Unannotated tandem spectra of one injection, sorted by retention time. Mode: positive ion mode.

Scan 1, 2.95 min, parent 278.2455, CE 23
**Dominant [> 60 %]** 278.2462; 81.1043; 178.0956

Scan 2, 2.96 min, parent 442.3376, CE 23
**Dominant [> 60 %]** 228.9652
**Major [25–60 %]** 284.8058; 357.1512; 436.5088; 90.8728; 64.0914; 90.1113

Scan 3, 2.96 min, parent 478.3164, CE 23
**Dominant [> 60 %]** 228.9710; 80.9479
**Major [25–60 %]** 183.8225; 211.0266; 90.0826; 154.9822

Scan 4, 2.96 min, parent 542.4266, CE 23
**Dominant [> 60 %]** 141.9251; 80.9477; 449.2229; 161.1015; 341.6804; 524.5529; 143.9882; 182.8897; 182.0637; 141.9917; 114.8533; 214.0474

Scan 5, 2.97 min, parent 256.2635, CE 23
**Dominant [> 60 %]** 256.2633
**Trace [≤ 5 %]** 228.9653

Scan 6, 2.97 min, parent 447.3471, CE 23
**Dominant [> 60 %]** 202.0889
**Major [25–60 %]** 105.0721; 61.0601; 80.9476

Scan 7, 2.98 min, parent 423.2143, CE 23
**Dominant [> 60 %]** 423.2140
**Minor [5–25 %]** 228.9597; 246.9469; 292.4526; 121.4235; 194.2841

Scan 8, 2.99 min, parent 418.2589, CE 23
**Dominant [> 60 %]** 228.9631; 202.0889; 284.0922; 109.0672
**Major [25–60 %]** 236.8254; 170.9647

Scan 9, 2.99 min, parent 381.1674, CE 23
**Dominant [> 60 %]** 381.1687
**Minor [5–25 %]** 202.0889; 102.9320; 188.8642; 288.8681

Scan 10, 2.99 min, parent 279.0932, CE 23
**Dominant [> 60 %]** 279.0934
**Minor [5–25 %]** 228.9716; 106.9896; 51.9497
**Trace [≤ 5 %]** 81.8751

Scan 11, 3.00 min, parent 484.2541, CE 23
**Dominant [> 60 %]** 202.0659
**Major [25–60 %]** 151.0964; 80.8673; 59.9306; 222.9175; 228.9619; 355.1694; 191.1722; 146.0136; 225.7555

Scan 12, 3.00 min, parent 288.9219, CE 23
**Dominant [> 60 %]** 202.0657; 90.9767; 153.9981
**Major [25–60 %]** 260.0433; 80.0483; 103.0619

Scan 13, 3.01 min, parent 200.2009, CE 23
**Dominant [> 60 %]** 200.2008
**Trace [≤ 5 %]** 88.0758

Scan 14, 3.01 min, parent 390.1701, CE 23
**Dominant [> 60 %]** 202.0891; 105.0336; 268.0965
**Major [25–60 %]** 188.9304; 228.9717; 285.2066; 123.1297; 94.0561; 127.0833; 71.9142

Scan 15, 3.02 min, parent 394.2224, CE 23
**Dominant [> 60 %]** 228.9712
**Major [25–60 %]** 340.7829; 332.6885; 150.0122; 328.2084; 244.7621; 245.2970; 202.7711; 87.9222; 64.9474

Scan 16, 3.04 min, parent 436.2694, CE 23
**Dominant [> 60 %]** 136.8392; 228.9610; 235.8606; 409.3108; 53.8997; 301.2079

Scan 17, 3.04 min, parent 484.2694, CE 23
**Dominant [> 60 %]** 228.9714
**Major [25–60 %]** 128.8570; 257.0775; 219.8660; 139.0608

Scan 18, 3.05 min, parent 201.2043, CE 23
**Dominant [> 60 %]** 201.2044
**Trace [≤ 5 %]** 158.1273; 148.0328; 118.8840

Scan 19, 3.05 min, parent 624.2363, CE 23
**Dominant [> 60 %]** 228.9596
**Major [25–60 %]** 99.6890; 86.6993; 270.2003; 228.9718; 100.6272; 144.6694

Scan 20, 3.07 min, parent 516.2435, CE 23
**Dominant [> 60 %]** 516.2426
**Trace [≤ 5 %]** 272.7982; 443.5172; 69.9314; 265.2479; 284.3180; 173.0134; 241.0621

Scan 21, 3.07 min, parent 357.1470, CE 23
**Dominant [> 60 %]** 357.1468
**Minor [5–25 %]** 73.0469; 287.0079; 228.9664; 91.0574; 80.9479; 56.0084

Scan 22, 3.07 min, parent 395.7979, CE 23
**Dominant [> 60 %]** 225.1117; 202.0658
**Major [25–60 %]** 55.0179; 92.9337; 106.9896; 284.0334

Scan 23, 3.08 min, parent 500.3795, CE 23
**Dominant [> 60 %]** 228.9645; 170.8323; 410.2953; 415.0178; 409.0081; 236.1546; 78.9193; 135.8490

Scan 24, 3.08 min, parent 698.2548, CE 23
**Dominant [> 60 %]** 202.0656; 80.9478; 238.0922
**Major [25–60 %]** 484.5689; 623.0623; 420.2142; 140.1823; 535.2378; 665.3793; 656.7692; 685.0547; 133.8577; 184.0843

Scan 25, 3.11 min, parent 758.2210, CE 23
**Dominant [> 60 %]** 299.0619
**Major [25–60 %]** 429.0883; 503.1065; 355.0700; 415.0372; 359.0281; 281.0510; 202.0776
**Minor [5–25 %]** 221.0847; 239.0954; 225.0432; 149.0450; 228.9635; 341.0179; 295.1031; 80.9480; 167.0557; 203.0826

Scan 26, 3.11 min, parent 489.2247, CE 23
**Dominant [> 60 %]** 489.2249
**Major [25–60 %]** 202.0782
**Minor [5–25 %]** 228.9698; 203.0827; 88.0183; 348.3374; 64.9267; 163.1595; 91.9769; 210.8223

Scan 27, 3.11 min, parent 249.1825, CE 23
**Dominant [> 60 %]** 249.1833
**Major [25–60 %]** 202.0776

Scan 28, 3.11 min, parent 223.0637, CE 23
**Dominant [> 60 %]** 223.0635; 202.0773
**Minor [5–25 %]** 95.9382; 178.8464; 177.9094; 154.0067; 157.9824

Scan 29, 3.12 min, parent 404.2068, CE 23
**Dominant [> 60 %]** 202.0780
**Minor [5–25 %]** 404.2029; 269.0777; 225.8871; 151.8096; 158.1360; 145.0473; 104.9699; 59.0597; 140.9003; 117.1568; 132.0129

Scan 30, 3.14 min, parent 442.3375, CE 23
**Dominant [> 60 %]** 202.0774; 228.9675
**Minor [5–25 %]** 248.7460; 242.8522; 405.4709; 216.1860; 204.2525

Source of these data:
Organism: Homo sapiens
Instrument: Thermo Orbitrap Exploris 240
Run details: time: 24 hours post infection; material: cultured fibroblast cells; treatment: HCMV infection (TB40/E-GFP); strain: HFF-hTERT fibroblasts; chromatography: Reversed phase; Phenomenex Kinetex C18 (100 x 2.1mm,2.6um); sample source: Primary human fibroblast cells (HFF)
Data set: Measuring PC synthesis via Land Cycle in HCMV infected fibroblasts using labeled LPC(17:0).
